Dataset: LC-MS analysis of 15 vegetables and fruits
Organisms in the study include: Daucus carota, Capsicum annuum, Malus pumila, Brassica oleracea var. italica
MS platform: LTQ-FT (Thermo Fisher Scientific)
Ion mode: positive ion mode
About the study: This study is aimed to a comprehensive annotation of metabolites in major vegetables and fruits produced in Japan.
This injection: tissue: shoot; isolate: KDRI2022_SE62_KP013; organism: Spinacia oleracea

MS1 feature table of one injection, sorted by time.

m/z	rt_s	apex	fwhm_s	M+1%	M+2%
950.348	2446	2.2e4	38	-	-
847.229	2449	1.1e5	19	45	-
1105.399	2449	5.8e4	14	69	-
968.251	2449	5.3e4	12	-	-
316.223	2449	4.3e4	14	-	-
553.203	2449	4.0e4	14	-	-
324.207	2449	3.5e4	241	-	-
586.252	2449	3.0e4	14	-	-
715.362	2449	1.6e4	32	-	-
625.359	2452	1.6e5	14	36	-
481.316	2452	1.4e5	14	-	-
445.295	2452	7.2e4	14	32	-
501.160	2452	5.0e4	14	-	-
607.348	2452	3.1e4	19	-	-
665.307	2455	1.5e5	11	-	-
807.357	2455	7.7e4	14	52	-
623.198	2455	4.5e4	20	39	-
1059.700	2455	3.5e4	26	-	-
819.316	2455	3.2e4	8	-	-
591.210	2455	2.3e4	11	-	-
641.351	2455	2.3e4	14	-	-
979.272	2457	1.6e5	14	47	-
523.834	2457	1.0e5	14	59	-
430.134	2457	5.9e4	24	-	-
395.097	2457	3.4e4	20	-	-
656.092	2457	2.7e4	11	-	-
242.129	2460	1.6e5	14	17	-
413.108	2460	1.0e5	24	19	-
833.235	2460	8.0e4	14	31	-
536.270	2460	5.9e4	14	-	-
310.092	2460	5.3e4	27	-	-
670.289	2460	3.8e4	20	-	-
571.182	2460	1.8e4	18	-	-
483.088	2460	1.6e4	11	-	-
642.239	2463	1.7e5	18	33	-
425.092	2463	7.0e4	28	-	-
462.161	2463	5.1e4	18	-	-
475.146	2463	4.8e4	18	-	-
663.168	2463	4.3e4	18	-	-
551.214	2463	3.9e4	14	-	-
950.335	2463	3.3e4	36	-	-
621.202	2463	2.8e4	16	-	-
423.214	2463	2.4e4	11	-	-
407.082	2463	2.2e4	23	-	-
1023.929	2463	1.8e4	26	-	-
786.281	2466	1.9e5	20	40	17
589.192	2466	1.3e5	20	34	-
559.181	2466	1.2e5	20	29	-
932.319	2466	7.0e4	20	-	-
855.327	2466	6.1e4	13	-	-
493.163	2466	2.8e4	23	-	-
1048.227	2466	1.9e4	14	-	-
342.238	2466	1.8e4	16	-	-
1120.605	2466	1.5e4	32	-	-
341.138	2466	1.4e4	17	-	-
965.255	2469	1.1e5	14	-	-
434.202	2469	3.9e4	23	-	-
651.250	2473	1.8e5	17	-	-
457.295	2473	1.7e5	17	-	-
668.276	2473	1.2e5	22	-	-
347.222	2473	3.7e4	17	-	-
391.284	2473	1.6e4	123	-	-
656.219	2477	3.6e4	22	-	-
670.704	2477	1.6e4	56	-	-
385.186	2483	1.5e5	19	-	-
297.061	2483	5.3e4	27	-	-
575.233	2483	3.7e4	24	-	-
218.102	2483	2.7e4	19	-	-
609.217	2483	1.5e4	20	-	-
780.144	2487	1.3e5	14	-	-
769.277	2487	9.4e4	17	-	-
674.481	2487	3.1e4	70	-	-
418.160	2487	2.5e4	26	-	-
564.302	2492	1.6e5	24	28	-
501.198	2492	1.3e5	14	-	-
343.175	2492	1.1e5	19	-	-
967.411	2492	3.8e4	35	-	-
839.335	2492	2.8e4	38	-	-
839.157	2492	1.9e4	31	-	-
745.541	2492	1.7e4	51	-	-
433.147	2497	6.1e4	12	-	-
950.761	2497	4.2e4	12	-	-
484.184	2497	4.0e4	21	-	-
460.146	2497	3.1e4	16	-	-
751.764	2497	2.2e4	64	-	-
440.249	2500	1.7e5	16	19	-
1199.162	2500	1.4e5	16	112	-
478.164	2500	8.7e4	16	-	-
743.168	2500	7.8e4	12	-	-
899.870	2500	7.8e4	11	-	-
1200.502	2500	5.1e4	11	-	-
647.220	2500	3.4e4	16	-	-
488.316	2500	2.8e4	21	-	-
369.192	2500	2.6e4	12	-	-
373.113	2500	2.5e4	16	-	-
798.299	2500	2.4e4	11	-	-
471.150	2502	1.7e5	22	24	-
309.097	2502	1.3e5	11	-	-
333.061	2502	1.2e5	17	-	-
488.177	2502	8.8e4	22	25	-
973.205	2502	7.7e4	11	-	-
915.399	2502	4.9e4	21	66	-
935.514	2502	4.5e4	11	-	-
516.209	2502	3.8e4	11	-	-
326.180	2502	1.9e4	31	-	-
493.191	2504	1.5e5	17	-	-
1009.286	2504	8.8e4	14	-	-
962.232	2504	5.4e4	11	-	-
693.282	2504	2.1e4	14	-	-
1078.778	2508	9.5e4	24	191	-
1273.312	2514	8.1e4	20	-	-
656.215	2514	4.2e4	18	-	-
500.235	2514	2.3e4	15	-	-
1155.814	2518	1.7e5	15	164	-
404.181	2518	1.5e5	18	-	-
625.359	2518	1.2e5	12	38	-
1079.794	2518	5.8e4	23	-	-
840.254	2518	3.8e4	15	-	-
1112.709	2521	1.7e5	25	-	-
923.246	2524	9.4e4	14	45	-
711.358	2524	8.4e4	14	36	-
339.107	2524	7.4e4	15	-	-
857.348	2524	6.7e4	18	-	-
521.224	2524	4.5e4	16	-	-
693.347	2524	3.5e4	11	-	-
518.188	2524	3.2e4	14	-	-
1004.215	2524	2.7e4	16	-	-
564.358	2524	2.6e4	11	-	-
709.343	2526	1.7e5	13	47	-
655.199	2526	8.2e4	16	-	-
889.409	2526	6.0e4	11	-	-
823.353	2526	5.1e4	14	-	-
501.160	2526	4.4e4	11	-	-
765.226	2526	4.1e4	13	-	-
699.179	2529	7.4e4	13	-	-
608.286	2529	5.8e4	13	-	-
805.420	2529	4.1e4	16	-	-
959.682	2529	2.4e4	16	-	-
218.102	2531	7.2e4	24	-	-
703.402	2531	5.7e4	16	37	-
780.360	2531	4.2e4	30	-	-
495.085	2531	3.2e4	10	-	-
439.291	2534	4.4e4	21	-	-
490.224	2534	4.2e4	21	-	-
974.224	2534	3.1e4	21	-	-
507.612	2534	2.4e4	18	-	-
333.061	2536	1.6e5	16	20	-
603.193	2536	1.1e5	16	41	-
973.209	2536	7.5e4	18	-	-
935.511	2536	6.9e4	16	-	-
612.644	2536	6.2e4	115	-	-
962.707	2536	5.6e4	10	-	-
934.836	2536	5.5e4	16	-	-
748.643	2536	5.3e4	88	-	-
935.810	2536	4.2e4	11	-	-
934.758	2536	3.5e4	21	-	-
668.281	2536	3.2e4	21	-	-
936.658	2536	2.7e4	9	-	-
934.668	2536	2.6e4	11	-	-
656.205	2536	2.4e4	10	-	-
934.585	2536	2.0e4	13	-	-
451.218	2539	1.6e5	14	21	-
253.143	2539	6.4e4	16	-	-
271.154	2539	5.2e4	16	-	-
935.722	2539	2.8e4	21	-	-
901.432	2542	1.3e5	11	-	-
766.330	2542	1.2e5	12	-	-
625.359	2542	7.5e4	15	-	-
489.172	2542	6.9e4	16	-	-
643.369	2542	6.5e4	10	-	-
537.124	2542	3.4e4	18	-	-
480.313	2542	2.8e4	10	-	-
839.155	2542	2.2e4	18	-	-
798.302	2545	1.9e5	15	34	-
399.654	2545	9.9e4	12	51	-
1009.286	2545	8.4e4	15	43	-
484.313	2545	5.2e4	10	-	-
463.304	2545	5.0e4	12	-	-
445.296	2545	5.0e4	12	-	-
660.396	2545	4.0e4	7	-	-
407.142	2545	1.9e4	28	-	-
649.234	2547	1.2e5	21	29	-
521.093	2547	8.1e4	15	-	-
942.249	2547	6.0e4	12	-	-
666.261	2547	5.0e4	36	-	-
908.407	2549	1.5e5	12	55	-
908.158	2549	1.1e5	12	104	-
396.167	2549	3.1e4	9	-	-
542.209	2551	1.3e5	16	25	-
366.202	2551	5.6e4	10	-	-
444.151	2551	4.4e4	15	-	-
656.221	2551	4.2e4	15	-	-
425.092	2554	1.5e5	18	-	-
805.344	2554	1.2e5	13	45	22
313.154	2554	9.3e4	13	-	-
403.174	2554	7.6e4	13	-	-
407.082	2554	5.0e4	18	-	-
589.193	2554	4.2e4	11	-	-
555.075	2554	3.6e4	15	-	-
370.061	2554	1.9e4	15	-	-
457.294	2557	1.9e5	13	31	-
897.658	2557	1.7e5	11	-	-
897.407	2557	1.4e5	11	-	-
701.195	2557	5.2e4	11	-	-
198.185	2557	2.1e4	44	-	-
994.189	2561	1.7e5	14	-	-
1009.200	2561	1.6e5	17	-	-
403.215	2561	3.9e4	16	-	-
651.250	2561	3.2e4	16	-	-
682.413	2565	1.4e5	17	-	-
321.145	2565	8.0e4	13	-	-
1098.305	2565	7.2e4	18	-	-
391.159	2565	4.3e4	17	-	-
776.146	2569	1.7e5	16	-	-
764.351	2569	1.5e5	16	-	-
671.958	2569	8.7e4	41	-	-
847.065	2569	5.7e4	51	-	-
471.151	2569	5.4e4	13	-	-
509.129	2574	1.3e5	14	-	-
612.644	2574	1.2e5	48	-	-
747.085	2574	1.0e5	53	-	-
748.636	2574	1.0e5	45	-	-
610.563	2574	7.8e4	44	-	-
962.239	2574	7.8e4	48	-	-
674.192	2579	1.9e5	19	-	-
675.749	2579	1.4e5	60	-	-
751.767	2583	4.5e4	55	-	-
780.347	2588	1.8e5	14	-	-
425.093	2588	1.6e5	19	-	-
207.138	2588	8.0e4	14	-	-
503.190	2593	1.4e5	14	-	-
887.284	2603	1.7e5	10	-	-
949.758	2603	3.0e4	18	-	-
919.250	2606	1.7e5	15	47	-
309.097	2606	1.0e5	10	-	-
987.215	2606	7.8e4	10	-	-
502.098	2606	4.7e4	10	-	-
971.247	2606	4.5e4	8	-	-
949.921	2606	1.9e4	10	-	-
639.204	2608	9.0e4	18	35	-
757.181	2608	2.8e4	10	-	-
348.079	2608	2.5e4	10	-	-
949.491	2608	2.3e4	13	-	-
307.120	2608	1.5e4	13	-	-
769.276	2610	6.1e4	10	-	-
751.270	2610	4.9e4	10	-	-
403.215	2613	6.5e4	11	-	-
791.398	2613	4.1e4	11	-	-
651.408	2613	4.0e4	11	-	-
410.206	2615	1.6e5	15	-	-
565.193	2615	1.1e5	11	-	-
600.228	2615	4.6e4	12	-	-
469.176	2615	3.8e4	11	-	-
855.327	2615	3.8e4	11	-	-
441.140	2615	3.7e4	23	-	-
698.287	2619	1.5e5	13	-	-
637.213	2619	1.3e5	16	-	-
750.335	2619	8.1e4	10	-	-
339.107	2619	7.4e4	16	-	-
501.195	2619	6.5e4	10	-	-
432.259	2619	5.7e4	16	-	-
652.411	2619	4.7e4	18	-	-
930.889	2623	1.5e5	13	-	-
631.224	2623	7.1e4	26	-	-
675.747	2626	1.6e5	24	-	-
750.203	2626	1.6e5	24	-	-
843.092	2626	1.3e5	21	-	-
612.645	2626	1.3e5	24	-	-
747.086	2626	1.3e5	24	-	-
329.211	2626	1.2e5	15	-	-
409.273	2626	1.0e5	15	-	-
388.248	2626	9.8e4	15	-	-
610.564	2626	9.0e4	18	-	-
1071.389	2626	8.7e4	15	-	-
301.179	2626	8.4e4	11	-	-
670.702	2626	7.5e4	27	-	-
749.421	2626	5.5e4	17	-	-
615.793	2626	5.5e4	38	-	-
562.949	2626	4.1e4	24	-	-
673.218	2628	1.8e5	21	-	-
614.737	2628	1.6e5	27	-	-
321.144	2628	9.0e4	13	-	-
967.419	2628	9.0e4	25	-	-
671.961	2628	8.6e4	27	-	-
612.410	2628	5.3e4	18	-	-
615.787	2628	5.2e4	31	-	-
371.221	2631	1.1e5	21	-	-
492.246	2631	2.7e4	11	-	-
603.192	2634	1.0e5	13	-	-
987.216	2634	8.7e4	15	-	-
309.097	2636	1.9e5	15	-	-
627.374	2636	1.6e5	13	-	-
977.622	2639	1.2e5	14	57	-
855.327	2639	4.2e4	48	-	-
363.216	2644	1.6e5	16	-	-
921.266	2644	6.1e4	14	-	-
1009.285	2648	1.2e5	15	-	-
904.851	2655	8.9e4	12	-	-
406.210	2655	7.1e4	12	-	-
657.384	2655	4.3e4	17	-	-
829.424	2655	3.8e4	16	46	-
979.658	2657	5.5e4	19	105	-
1001.258	2657	5.4e4	22	53	-
391.150	2657	4.6e4	28	-	-
529.627	2657	4.0e4	16	-	-
980.719	2657	3.9e4	16	-	-
736.447	2657	1.9e4	27	-	-
1017.227	2659	1.1e5	23	46	-
979.560	2659	9.3e4	16	-	-
471.150	2659	7.3e4	16	-	-
978.829	2659	6.1e4	16	-	-
517.100	2659	5.8e4	16	-	-
748.641	2659	5.7e4	10	-	-
1006.232	2659	5.5e4	16	78	-
1023.240	2659	4.5e4	16	-	-
964.819	2659	4.2e4	26	-	-
978.731	2659	4.0e4	16	-	-
979.873	2659	3.9e4	13	-	-
373.139	2659	3.3e4	7	-	-
959.673	2659	3.1e4	20	-	-
980.904	2659	2.8e4	16	-	-
980.816	2659	2.7e4	16	-	-
245.139	2659	2.7e4	19	-	-
846.082	2659	2.6e4	20	-	-
978.544	2659	2.4e4	16	-	-
611.601	2659	2.1e4	29	-	-
919.235	2659	2.0e4	19	-	-
978.449	2659	1.9e4	13	-	-
845.077	2659	1.9e4	49	-	-
981.648	2659	1.8e4	17	-	-
501.160	2662	4.3e4	16	-	-
446.302	2662	3.1e4	20	-	-
195.862	2662	2.3e4	13	-	-
996.316	2662	2.2e4	12	-	-
308.116	2665	1.2e5	22	-	-
269.139	2665	3.3e4	13	-	-
1141.274	2668	3.4e4	13	-	-
509.311	2671	1.9e5	52	32	9
473.292	2671	1.6e5	40	35	-
827.406	2671	1.4e5	11	-	-
519.331	2671	1.1e5	17	35	-
1229.832	2671	6.9e4	16	-	-
929.373	2671	6.0e4	14	-	-
692.441	2671	2.5e4	22	-	-
464.306	2671	2.0e4	30	-	-
770.260	2671	1.4e4	24	-	-
520.275	2675	1.3e5	16	-	-
433.258	2675	2.1e4	20	-	-
540.234	2679	1.7e5	19	26	-
932.317	2679	1.3e5	16	44	-
683.294	2679	3.3e4	12	-	-
751.246	2679	2.9e4	13	-	-
191.143	2679	2.7e4	39	-	-
415.216	2682	1.7e5	16	10	-
695.361	2682	1.3e5	16	40	-
741.223	2682	1.1e5	12	-	-
685.161	2682	7.6e4	17	-	-
591.354	2682	3.0e4	17	-	-
507.298	2682	2.0e4	43	-	-
1241.523	2684	1.3e5	18	-	-
1241.189	2684	1.3e5	13	66	-
951.881	2684	1.2e5	18	-	-
1241.858	2684	1.2e5	13	-	-
931.891	2684	6.2e4	13	-	-
967.413	2684	3.7e4	19	-	-
429.175	2684	3.4e4	13	-	-
711.285	2684	2.9e4	32	-	-
1284.219	2688	1.8e5	15	-	-
1284.551	2688	1.1e5	10	-	-
609.217	2688	8.3e4	18	-	-
206.081	2688	8.3e4	29	-	-
674.480	2688	4.6e4	66	-	-
251.102	2688	3.3e4	21	-	-
1124.116	2688	2.8e4	21	-	-
615.213	2692	1.0e5	16	-	-
836.336	2692	6.6e4	13	-	-
309.097	2692	5.8e4	27	-	-
451.163	2697	1.5e5	19	-	-
490.228	2697	1.3e5	16	-	-
391.149	2697	4.8e4	21	-	-
511.159	2697	3.2e4	16	-	-
769.403	2697	3.0e4	16	-	-
207.138	2697	3.0e4	16	-	-
840.336	2697	2.8e4	29	-	-
602.355	2697	2.6e4	16	-	-
1127.628	2697	2.4e4	26	-	-
709.272	2700	8.9e4	21	39	-
509.128	2700	8.5e4	16	-	-
471.185	2700	7.6e4	24	-	-
518.260	2700	2.4e4	20	-	-
513.173	2704	1.9e5	20	26	-
699.177	2704	1.3e5	15	-	-
520.276	2704	1.0e5	23	24	-
971.917	2704	1.0e5	12	-	-
497.199	2704	6.8e4	20	-	-
544.297	2704	5.8e4	15	-	-
539.102	2704	5.8e4	15	-	-
863.215	2704	2.8e4	21	-	-
1146.810	2708	4.6e4	18	228	-
489.320	2708	3.8e4	14	-	-
